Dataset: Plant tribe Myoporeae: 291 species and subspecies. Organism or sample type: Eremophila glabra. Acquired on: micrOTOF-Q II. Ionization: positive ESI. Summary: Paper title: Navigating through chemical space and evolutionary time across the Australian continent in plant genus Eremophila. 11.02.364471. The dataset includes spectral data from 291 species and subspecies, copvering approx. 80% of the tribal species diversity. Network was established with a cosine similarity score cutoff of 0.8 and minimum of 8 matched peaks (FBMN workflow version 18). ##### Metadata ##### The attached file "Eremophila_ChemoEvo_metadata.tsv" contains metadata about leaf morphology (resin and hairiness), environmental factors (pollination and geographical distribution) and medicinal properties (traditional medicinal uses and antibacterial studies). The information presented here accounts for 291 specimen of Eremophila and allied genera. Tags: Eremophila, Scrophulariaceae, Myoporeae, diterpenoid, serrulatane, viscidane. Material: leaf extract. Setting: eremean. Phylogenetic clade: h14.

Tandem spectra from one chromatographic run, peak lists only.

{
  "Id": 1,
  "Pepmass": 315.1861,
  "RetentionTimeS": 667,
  "ions": {"108.023": 4, "226.061": 4, "254.056": 43, "255.062": 9, "270.055": 3, "271.051": 5, "282.050": 100, "282.143": 4, "283.057": 21, "283.124": 3, "284.050": 5, "300.062": 70, "301.069": 9}
}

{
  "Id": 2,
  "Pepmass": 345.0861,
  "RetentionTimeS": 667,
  "ions": {"284.066": 41, "285.075": 7, "312.062": 90, "313.066": 15, "314.064": 3, "315.047": 5, "329.067": 4, "330.073": 100, "331.077": 21}
}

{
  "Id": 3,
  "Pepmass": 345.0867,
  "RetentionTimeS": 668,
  "ions": {"148.051": 3, "284.066": 37, "285.070": 5, "312.061": 86, "313.066": 19, "315.056": 5, "329.061": 4, "330.072": 100, "331.075": 18, "332.075": 4}
}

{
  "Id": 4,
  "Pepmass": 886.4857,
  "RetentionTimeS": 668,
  "ions": {"281.189": 5, "299.199": 60, "300.208": 11, "315.192": 5, "361.200": 3, "417.212": 5, "452.259": 100, "453.261": 28, "454.279": 4}
}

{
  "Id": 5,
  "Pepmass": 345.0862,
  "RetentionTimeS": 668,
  "ions": {"284.066": 36, "285.068": 6, "312.062": 91, "313.065": 17, "314.066": 3, "315.054": 4, "329.067": 4, "330.073": 100, "331.076": 16}
}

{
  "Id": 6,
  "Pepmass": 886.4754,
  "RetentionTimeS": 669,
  "ions": {"281.192": 3, "299.200": 76, "300.198": 17, "361.162": 4, "417.225": 8, "452.262": 100, "453.264": 35, "454.279": 6}
}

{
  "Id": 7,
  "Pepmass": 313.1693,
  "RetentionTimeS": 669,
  "ions": {"108.058": 5, "147.045": 4, "151.076": 3, "157.066": 6, "171.085": 5, "197.108": 4, "211.114": 6, "225.135": 5, "239.100": 6, "249.166": 4, "253.125": 10, "254.053": 46, "255.057": 5, "267.176": 6, "271.060": 7, "282.051": 100, "283.064": 7, "295.167": 44, "296.170": 19, "300.063": 65, "301.066": 4, "301.150": 3}
}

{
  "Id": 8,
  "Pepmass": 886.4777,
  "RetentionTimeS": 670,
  "ions": {"281.192": 6, "299.200": 82, "300.204": 19, "301.200": 4, "417.215": 5, "452.261": 100, "453.266": 26, "453.428": 3}
}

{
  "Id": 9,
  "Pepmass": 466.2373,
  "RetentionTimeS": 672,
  "ions": {"159.044": 4, "163.067": 4, "163.095": 5, "187.072": 10, "199.117": 4, "225.119": 4, "253.129": 4, "267.174": 9, "268.169": 6, "277.160": 11, "295.167": 100, "296.178": 20, "297.165": 4, "313.181": 15}
}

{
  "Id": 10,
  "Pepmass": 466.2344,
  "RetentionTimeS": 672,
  "ions": {"125.095": 6, "159.104": 3, "187.074": 4, "211.108": 3, "225.085": 3, "227.143": 7, "253.131": 4, "254.185": 3, "267.173": 9, "267.214": 5, "268.182": 4, "277.155": 3, "295.168": 100, "295.305": 3, "296.172": 12, "313.175": 12, "314.178": 5, "413.157": 3}
}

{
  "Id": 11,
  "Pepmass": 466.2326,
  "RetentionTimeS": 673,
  "ions": {"187.071": 11, "197.096": 5, "225.133": 5, "227.145": 4, "239.107": 4, "253.148": 5, "257.115": 3, "267.180": 8, "277.164": 4, "295.168": 100, "296.176": 21, "297.194": 8, "313.178": 14}
}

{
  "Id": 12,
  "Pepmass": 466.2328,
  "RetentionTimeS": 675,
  "ions": {"159.042": 3, "187.074": 8, "227.139": 6, "239.106": 5, "267.176": 15, "277.165": 3, "295.168": 100, "296.172": 29, "297.229": 4, "313.177": 17}
}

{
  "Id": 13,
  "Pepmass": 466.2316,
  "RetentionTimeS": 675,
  "ions": {"187.076": 6, "211.110": 4, "227.101": 3, "227.143": 6, "239.111": 6, "267.178": 12, "295.168": 100, "296.171": 22, "313.176": 12, "314.182": 3}
}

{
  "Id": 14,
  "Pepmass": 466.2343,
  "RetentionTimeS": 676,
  "ions": {"159.044": 4, "187.073": 12, "197.098": 5, "227.131": 5, "253.155": 6, "267.173": 12, "268.181": 4, "277.171": 4, "295.168": 100, "296.172": 29, "297.170": 6, "313.177": 18, "314.178": 3}
}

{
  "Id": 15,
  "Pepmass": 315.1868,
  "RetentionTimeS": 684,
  "ions": {"93.082": 12, "136.012": 8, "147.043": 8, "147.077": 10, "155.091": 14, "159.076": 8, "161.091": 13, "171.101": 12, "173.091": 18, "175.084": 10, "185.097": 13, "201.131": 10, "213.132": 13, "225.124": 18, "227.138": 15, "229.121": 14, "239.142": 15, "243.134": 8, "249.154": 8, "254.057": 74, "255.057": 8, "281.185": 18, "282.054": 100, "283.054": 23, "295.163": 8, "300.061": 73, "301.070": 26, "302.037": 12}
}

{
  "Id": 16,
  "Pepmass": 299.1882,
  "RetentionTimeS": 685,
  "ions": {"69.069": 9, "171.078": 8, "183.107": 9, "196.088": 8, "197.096": 26, "199.105": 8, "210.098": 14, "211.114": 21, "212.121": 9, "213.126": 9, "223.114": 13, "223.140": 12, "225.130": 58, "225.179": 15, "226.131": 15, "227.143": 20, "237.110": 8, "238.131": 22, "239.142": 100, "240.145": 24, "254.124": 9, "255.138": 12, "257.156": 8, "269.182": 11, "281.191": 93, "282.192": 22, "285.041": 9, "297.187": 30}
}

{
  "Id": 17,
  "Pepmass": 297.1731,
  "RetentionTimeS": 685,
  "ions": {"69.070": 14, "171.082": 17, "183.075": 38, "185.095": 13, "197.095": 29, "199.114": 14, "207.116": 14, "211.113": 20, "213.102": 13, "213.128": 22, "223.116": 20, "224.117": 16, "225.126": 59, "226.134": 16, "227.141": 38, "237.138": 17, "238.133": 18, "239.142": 96, "240.148": 16, "252.145": 16, "254.129": 36, "255.136": 53, "256.137": 19, "269.188": 56, "279.174": 12, "281.190": 100, "282.157": 13, "282.188": 14}
}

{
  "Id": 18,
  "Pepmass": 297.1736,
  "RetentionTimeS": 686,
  "ions": {"69.069": 12, "185.097": 16, "197.095": 28, "199.107": 13, "209.095": 9, "211.110": 21, "212.118": 9, "213.125": 35, "214.127": 11, "223.112": 12, "224.120": 10, "225.128": 45, "227.142": 32, "228.143": 9, "237.128": 28, "238.133": 17, "239.142": 81, "241.118": 13, "252.145": 12, "254.131": 26, "255.138": 72, "256.142": 12, "257.148": 13, "269.188": 77, "270.190": 16, "279.171": 21, "281.187": 100, "282.190": 11}
}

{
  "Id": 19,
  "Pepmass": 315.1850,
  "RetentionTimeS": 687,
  "ions": {"69.031": 9, "85.067": 11, "95.086": 9, "136.019": 11, "145.098": 11, "159.080": 11, "161.101": 8, "171.081": 11, "173.097": 31, "174.104": 8, "185.101": 19, "189.094": 11, "197.096": 12, "199.110": 24, "201.136": 9, "212.121": 9, "213.135": 10, "225.126": 37, "227.148": 9, "229.123": 14, "239.131": 16, "241.119": 8, "254.061": 59, "282.050": 100, "283.051": 22, "297.217": 14, "300.061": 64, "302.059": 8}
}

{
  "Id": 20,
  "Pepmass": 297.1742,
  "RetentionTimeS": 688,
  "ions": {"69.070": 13, "171.082": 10, "185.101": 14, "197.095": 24, "199.111": 17, "210.103": 9, "211.111": 26, "213.126": 39, "214.131": 9, "223.110": 12, "225.127": 54, "226.133": 14, "227.142": 47, "228.146": 9, "237.124": 30, "238.136": 23, "239.143": 81, "240.147": 9, "241.129": 9, "254.132": 23, "255.139": 90, "256.142": 18, "266.160": 11, "269.187": 85, "270.189": 16, "279.174": 10, "281.189": 100, "282.183": 9}
}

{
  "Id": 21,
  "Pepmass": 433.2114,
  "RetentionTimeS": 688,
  "ions": {"95.081": 7, "159.080": 7, "171.083": 12, "173.098": 11, "183.085": 7, "197.097": 32, "199.110": 7, "201.128": 8, "209.131": 8, "211.111": 11, "213.123": 15, "215.143": 7, "223.116": 10, "223.157": 8, "224.122": 8, "225.123": 11, "227.143": 9, "229.122": 7, "237.123": 9, "239.141": 100, "240.147": 18, "250.125": 8, "255.151": 11, "257.152": 17, "269.189": 12, "279.176": 15, "297.186": 24, "301.127": 7}
}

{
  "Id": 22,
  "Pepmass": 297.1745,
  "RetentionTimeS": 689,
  "ions": {"69.068": 15, "171.080": 12, "183.084": 11, "185.094": 14, "197.095": 22, "199.110": 19, "211.107": 26, "212.116": 10, "213.128": 40, "214.129": 12, "223.110": 14, "225.128": 33, "226.128": 10, "227.141": 43, "228.151": 8, "237.127": 31, "238.130": 24, "239.144": 85, "241.123": 8, "252.146": 12, "254.127": 38, "255.136": 100, "256.142": 26, "257.147": 10, "269.188": 87, "270.189": 17, "279.175": 14, "281.188": 97}
}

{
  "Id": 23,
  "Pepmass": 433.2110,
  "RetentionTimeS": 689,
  "ions": {"85.063": 6, "171.081": 11, "172.077": 5, "173.098": 12, "185.098": 6, "187.074": 6, "197.099": 9, "198.101": 6, "199.114": 7, "210.111": 6, "211.116": 9, "213.126": 9, "214.139": 5, "223.115": 9, "225.128": 7, "227.145": 5, "237.130": 6, "239.142": 100, "240.146": 20, "241.128": 6, "243.134": 5, "250.128": 8, "255.160": 5, "257.156": 15, "269.187": 9, "270.152": 5, "279.171": 15, "297.185": 18}
}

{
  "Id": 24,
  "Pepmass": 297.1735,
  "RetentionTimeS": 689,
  "ions": {"69.069": 8, "171.077": 9, "183.079": 8, "185.098": 17, "197.097": 16, "198.103": 7, "199.109": 22, "209.139": 7, "211.111": 18, "212.119": 9, "213.126": 36, "214.131": 8, "223.108": 9, "225.125": 29, "226.136": 10, "227.142": 45, "228.147": 9, "237.127": 24, "238.138": 14, "239.143": 48, "241.126": 6, "254.131": 23, "255.138": 100, "256.139": 22, "269.190": 91, "270.191": 25, "279.172": 20, "281.189": 57}
}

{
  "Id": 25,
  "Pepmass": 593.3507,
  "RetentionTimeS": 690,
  "ions": {"93.067": 5, "109.101": 6, "241.118": 9, "243.132": 4, "295.155": 6, "297.184": 100, "298.194": 19, "299.195": 10, "300.215": 6, "309.182": 7, "537.292": 24, "537.387": 8, "538.305": 18, "538.366": 5, "539.329": 5, "575.289": 6, "593.352": 11}
}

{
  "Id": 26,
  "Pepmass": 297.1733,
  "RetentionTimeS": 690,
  "ions": {"69.069": 8, "171.079": 12, "183.079": 8, "184.082": 7, "185.094": 15, "197.097": 12, "199.113": 16, "201.128": 7, "211.109": 21, "212.117": 9, "213.127": 37, "214.132": 9, "223.109": 7, "225.126": 17, "226.133": 10, "227.143": 53, "228.145": 8, "237.126": 25, "238.130": 11, "239.142": 29, "241.122": 10, "254.130": 22, "255.138": 82, "256.142": 22, "269.190": 100, "270.193": 15, "279.173": 16, "281.189": 34}
}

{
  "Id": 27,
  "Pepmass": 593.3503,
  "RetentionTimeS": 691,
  "ions": {"161.088": 6, "187.074": 9, "226.281": 7, "241.122": 9, "282.218": 5, "295.172": 6, "297.184": 100, "298.186": 30, "299.253": 5, "307.153": 8, "309.182": 8, "339.223": 5, "456.006": 5, "537.294": 19, "538.286": 10, "538.363": 7, "539.308": 6, "593.347": 11}
}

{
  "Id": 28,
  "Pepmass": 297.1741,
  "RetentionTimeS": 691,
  "ions": {"159.081": 9, "171.079": 8, "183.079": 10, "185.095": 22, "195.082": 6, "197.098": 8, "199.112": 21, "201.126": 9, "211.113": 7, "212.120": 7, "213.127": 50, "214.131": 8, "225.126": 16, "226.130": 13, "227.142": 67, "228.146": 14, "237.127": 26, "238.133": 12, "239.140": 20, "241.125": 8, "241.152": 7, "254.129": 32, "255.137": 100, "256.140": 25, "269.189": 97, "270.193": 24, "279.171": 15, "281.187": 29}
}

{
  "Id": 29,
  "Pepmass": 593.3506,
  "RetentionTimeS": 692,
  "ions": {"241.123": 5, "243.145": 5, "295.150": 8, "296.180": 6, "297.182": 100, "297.270": 9, "297.346": 5, "298.183": 20, "299.209": 5, "309.187": 9, "311.266": 6, "375.227": 6, "428.238": 6, "455.260": 5, "483.241": 6, "519.249": 6, "537.296": 40, "538.295": 7, "593.356": 19}
}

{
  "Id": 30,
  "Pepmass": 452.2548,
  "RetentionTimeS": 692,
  "ions": {"71.049": 28, "127.111": 100, "128.114": 12, "143.103": 7, "161.102": 16, "162.099": 8, "173.095": 56, "174.097": 6, "175.112": 69, "176.116": 12, "191.101": 7, "201.133": 8, "211.115": 6, "213.123": 17, "215.142": 18, "225.123": 6, "241.151": 8, "243.132": 6, "269.192": 7, "271.204": 6, "271.251": 7, "281.187": 16, "297.188": 68, "298.192": 34, "298.255": 13, "299.199": 33, "300.206": 15, "317.217": 7}
}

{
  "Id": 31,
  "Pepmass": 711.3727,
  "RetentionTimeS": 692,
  "ions": {"99.053": 3, "225.140": 3, "295.167": 10, "297.183": 100, "298.191": 12, "299.177": 4, "299.216": 4, "311.152": 3, "311.185": 3, "329.171": 16, "330.174": 5, "345.234": 3, "347.189": 11, "348.188": 4, "483.327": 4, "537.301": 4, "538.324": 5, "593.360": 8, "594.353": 5, "675.373": 8, "675.480": 3, "676.332": 4}
}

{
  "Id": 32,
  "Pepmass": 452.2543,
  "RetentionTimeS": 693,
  "ions": {"71.050": 33, "97.104": 7, "127.112": 100, "128.118": 15, "159.082": 8, "161.094": 26, "162.093": 6, "173.096": 61, "174.153": 6, "175.111": 70, "176.115": 10, "188.081": 7, "189.102": 6, "189.131": 7, "199.112": 7, "201.121": 10, "213.127": 14, "241.156": 9, "243.134": 6, "254.196": 6, "269.189": 13, "270.180": 10, "271.206": 9, "281.189": 12, "297.185": 74, "298.187": 38, "299.202": 29, "300.196": 6}
}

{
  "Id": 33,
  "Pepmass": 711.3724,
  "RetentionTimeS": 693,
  "ions": {"189.085": 4, "255.200": 4, "269.169": 4, "295.175": 5, "297.184": 100, "298.192": 19, "299.191": 4, "315.258": 4, "327.163": 3, "329.177": 19, "330.176": 11, "347.186": 10, "348.174": 6, "537.292": 6, "593.356": 12, "594.464": 3, "675.338": 7, "676.359": 7, "677.351": 3, "693.360": 3, "695.468": 3}
}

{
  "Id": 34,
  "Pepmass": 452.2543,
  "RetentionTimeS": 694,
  "ions": {"71.049": 24, "97.102": 7, "127.111": 100, "128.116": 10, "161.097": 30, "173.097": 36, "174.182": 5, "175.111": 48, "176.113": 14, "187.113": 6, "189.141": 6, "201.125": 13, "211.109": 5, "225.123": 10, "231.136": 7, "241.128": 6, "241.159": 10, "241.207": 5, "243.139": 8, "269.205": 5, "271.203": 8, "272.209": 5, "281.188": 13, "297.186": 33, "298.188": 23, "299.191": 21, "300.204": 9, "317.228": 7}
}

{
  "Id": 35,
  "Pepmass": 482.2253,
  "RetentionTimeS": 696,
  "ions": {"187.072": 26, "188.075": 9, "215.090": 7, "225.133": 7, "228.159": 5, "229.121": 11, "230.178": 6, "239.101": 9, "253.123": 15, "254.167": 5, "265.157": 8, "267.167": 10, "267.241": 5, "295.168": 100, "296.172": 19, "313.175": 23, "314.186": 6}
}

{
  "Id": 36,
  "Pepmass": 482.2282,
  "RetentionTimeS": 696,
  "ions": {"173.102": 7, "187.076": 23, "188.081": 10, "209.130": 4, "213.143": 5, "225.128": 6, "226.166": 4, "227.110": 4, "227.136": 7, "236.141": 4, "241.114": 4, "243.138": 6, "251.143": 4, "253.121": 15, "257.109": 4, "267.171": 5, "269.141": 4, "295.169": 100, "295.314": 6, "296.169": 26, "297.188": 6, "311.157": 4, "313.178": 16, "314.181": 7, "358.149": 4, "413.188": 6}
}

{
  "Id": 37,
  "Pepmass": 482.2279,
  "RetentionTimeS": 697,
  "ions": {"67.054": 4, "83.080": 3, "135.114": 4, "187.073": 20, "188.088": 4, "203.107": 3, "223.147": 3, "225.119": 10, "227.140": 4, "228.143": 4, "239.144": 3, "253.123": 12, "254.124": 5, "265.163": 4, "267.159": 6, "295.165": 100, "296.173": 24, "312.167": 5, "313.179": 21, "314.180": 8}
}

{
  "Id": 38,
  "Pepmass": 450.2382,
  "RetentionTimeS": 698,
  "ions": {"109.107": 3, "159.079": 4, "173.094": 5, "187.073": 9, "201.123": 7, "223.111": 3, "229.122": 5, "239.140": 3, "241.122": 9, "255.139": 4, "255.172": 3, "269.190": 12, "270.189": 6, "279.166": 6, "297.185": 100, "298.187": 23, "299.193": 6}
}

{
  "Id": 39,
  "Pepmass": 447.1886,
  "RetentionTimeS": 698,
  "ions": {"171.078": 7, "173.096": 5, "187.075": 13, "199.107": 6, "211.117": 7, "223.105": 7, "225.127": 12, "226.121": 5, "227.104": 10, "229.122": 6, "239.143": 9, "241.120": 10, "249.125": 7, "253.123": 34, "254.121": 6, "255.133": 9, "265.158": 13, "267.133": 15, "269.115": 7, "269.148": 9, "269.186": 14, "269.241": 6, "279.185": 7, "283.177": 8, "293.157": 13, "297.182": 100, "311.158": 9, "429.160": 6}
}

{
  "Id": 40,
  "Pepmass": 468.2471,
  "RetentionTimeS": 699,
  "ions": {"125.094": 9, "159.081": 17, "171.079": 23, "173.093": 23, "175.075": 7, "185.096": 11, "186.101": 9, "197.094": 11, "211.106": 10, "213.129": 12, "215.139": 24, "216.140": 8, "225.126": 100, "226.129": 17, "227.139": 15, "230.117": 7, "239.141": 20, "240.148": 9, "243.134": 10, "245.151": 16, "253.157": 7, "255.171": 11, "258.159": 7, "281.189": 95, "282.193": 33, "298.197": 9, "299.197": 29, "300.202": 8}
}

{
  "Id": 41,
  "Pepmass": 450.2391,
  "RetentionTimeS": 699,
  "ions": {"171.077": 3, "185.095": 4, "187.075": 9, "227.101": 4, "241.119": 8, "241.154": 3, "255.137": 4, "269.188": 17, "270.192": 3, "279.172": 6, "297.184": 100, "298.184": 24, "299.195": 3}
}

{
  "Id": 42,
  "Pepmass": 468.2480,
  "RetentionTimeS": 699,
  "ions": {"125.095": 9, "159.085": 7, "171.078": 17, "173.095": 20, "185.094": 6, "189.089": 6, "197.096": 14, "207.102": 10, "211.113": 8, "213.129": 8, "214.126": 6, "215.140": 18, "225.126": 100, "226.131": 22, "227.145": 11, "239.142": 16, "240.149": 5, "243.139": 6, "245.149": 19, "252.149": 10, "253.160": 7, "255.177": 7, "280.177": 6, "281.188": 89, "282.191": 17, "298.188": 8, "299.198": 21, "300.198": 7}
}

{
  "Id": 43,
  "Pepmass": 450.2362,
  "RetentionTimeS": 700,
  "ions": {"173.094": 3, "187.074": 13, "201.127": 5, "213.123": 3, "229.123": 6, "241.120": 5, "255.137": 7, "269.187": 15, "270.194": 7, "279.172": 6, "297.184": 100, "298.189": 23, "299.190": 4}
}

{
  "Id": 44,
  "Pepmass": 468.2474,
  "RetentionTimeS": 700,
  "ions": {"112.089": 8, "125.093": 7, "159.078": 11, "171.080": 24, "173.095": 17, "185.099": 6, "197.096": 7, "211.110": 6, "211.130": 9, "213.127": 11, "215.145": 17, "216.150": 6, "225.127": 100, "226.131": 23, "227.140": 7, "239.141": 19, "239.188": 5, "243.134": 6, "245.153": 12, "252.152": 6, "253.156": 7, "255.177": 7, "281.189": 75, "282.192": 20, "283.171": 5, "298.193": 5, "299.195": 26, "300.205": 6}
}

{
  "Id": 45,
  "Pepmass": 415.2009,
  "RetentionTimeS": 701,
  "ions": {"135.085": 6, "143.133": 7, "171.079": 12, "173.128": 6, "185.094": 6, "187.080": 10, "198.110": 5, "199.109": 14, "213.124": 6, "237.144": 10, "239.141": 9, "241.116": 24, "255.169": 14, "269.196": 7, "279.181": 8, "280.168": 7, "295.151": 6, "297.183": 100, "298.184": 25}
}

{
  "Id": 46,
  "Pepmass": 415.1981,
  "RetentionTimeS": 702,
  "ions": {"119.090": 4, "145.063": 5, "147.028": 5, "159.075": 5, "171.077": 16, "186.096": 5, "187.075": 10, "187.109": 5, "189.078": 5, "190.119": 4, "199.112": 13, "223.113": 5, "237.158": 6, "239.148": 7, "241.124": 18, "242.138": 6, "255.140": 6, "255.185": 8, "269.185": 5, "270.198": 4, "279.170": 10, "297.184": 100, "298.188": 15, "299.192": 5, "396.176": 6}
}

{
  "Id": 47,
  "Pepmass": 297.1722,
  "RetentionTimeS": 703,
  "ions": {"159.079": 8, "171.080": 10, "183.081": 5, "185.095": 16, "187.106": 5, "197.094": 4, "198.102": 5, "199.113": 21, "200.113": 4, "201.126": 25, "202.131": 5, "209.095": 5, "211.114": 5, "212.120": 5, "213.125": 39, "214.130": 8, "223.109": 6, "226.135": 5, "227.143": 38, "228.143": 9, "237.125": 14, "241.119": 9, "254.131": 12, "255.136": 56, "256.139": 9, "269.189": 100, "270.193": 24, "279.174": 8}
}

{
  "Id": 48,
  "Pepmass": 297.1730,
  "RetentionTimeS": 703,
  "ions": {"159.079": 6, "171.081": 11, "172.084": 4, "173.096": 4, "185.095": 13, "187.113": 4, "197.097": 4, "198.103": 4, "199.110": 16, "201.125": 25, "209.096": 5, "211.111": 6, "212.118": 4, "213.127": 35, "214.130": 9, "223.109": 6, "225.123": 6, "227.143": 39, "228.145": 7, "229.122": 5, "237.125": 13, "241.121": 12, "254.131": 14, "255.136": 50, "256.138": 7, "269.188": 100, "270.192": 22, "279.173": 10}
}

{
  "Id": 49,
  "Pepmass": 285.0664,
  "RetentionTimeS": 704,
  "ions": {"147.045": 58, "153.015": 44, "167.056": 34, "209.980": 30, "242.072": 45, "243.055": 34, "269.100": 37, "270.047": 100}
}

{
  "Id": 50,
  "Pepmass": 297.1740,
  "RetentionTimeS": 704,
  "ions": {"159.082": 6, "171.082": 9, "185.096": 11, "197.096": 5, "198.099": 5, "199.112": 18, "201.128": 21, "202.133": 4, "209.127": 5, "211.111": 6, "212.118": 5, "213.128": 41, "214.131": 8, "223.111": 7, "225.125": 7, "226.129": 7, "227.141": 41, "228.147": 8, "237.125": 15, "240.146": 5, "241.118": 14, "253.156": 5, "254.129": 10, "255.137": 50, "256.140": 13, "269.189": 100, "270.192": 20, "279.172": 13}
}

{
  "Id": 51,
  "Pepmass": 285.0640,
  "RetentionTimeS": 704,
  "ions": {"98.973": 19, "242.059": 100, "270.054": 61, "277.152": 22}
}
